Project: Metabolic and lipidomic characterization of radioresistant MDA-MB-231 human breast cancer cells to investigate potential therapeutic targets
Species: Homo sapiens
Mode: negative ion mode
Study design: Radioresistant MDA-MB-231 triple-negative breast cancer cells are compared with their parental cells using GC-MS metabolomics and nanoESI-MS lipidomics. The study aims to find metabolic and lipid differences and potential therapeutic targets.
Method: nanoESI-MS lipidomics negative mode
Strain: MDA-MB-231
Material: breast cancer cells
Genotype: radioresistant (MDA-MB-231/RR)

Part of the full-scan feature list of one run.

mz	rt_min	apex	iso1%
596.2	1.32	6.1e3	53
593.7	1.32	5.9e3	-
719.6	1.32	4.2e3	-
580.9	1.32	3.6e3	-
640.3	1.32	3.4e3	-
883.6	1.32	3.3e3	57
773.4	1.32	2.8e3	-
534.6	1.32	7.2e3	-
835.4	1.32	5.1e3	-
581.1	1.32	3.7e3	-
888.8	1.32	3.5e3	-
831.2	1.32	3.1e3	-
569.2	1.32	2.9e3	-
626.2	1.32	2.9e3	-
837.5	1.32	2.9e3	-
538.6	1.32	7.2e3	-
616.4	1.32	4.1e3	-
809.7	1.32	3.8e3	73
593.0	1.32	3.3e3	-
509.9	1.32	3.1e3	-
818.4	1.32	6.8e3	-
580.1	1.32	4.9e3	-
609.6	1.32	4.7e3	-
766.5	1.32	4.1e3	-
833.5	1.32	4.1e3	-
1060.8	1.32	3.1e3	-
764.4	1.32	3.0e3	-
1089.6	1.32	3.0e3	62
534.2	1.32	4.3e3	-
595.7	1.32	4.0e3	-
605.1	1.32	3.4e3	-
749.5	1.32	3.3e3	-
568.1	1.33	4.9e3	49
844.4	1.33	3.6e3	-
613.6	1.33	3.0e3	-
600.0	1.33	4.4e3	-
595.2	1.33	5.1e3	-
783.8	1.33	4.3e3	-
550.1	1.33	4.1e3	-
540.4	1.33	2.9e3	-
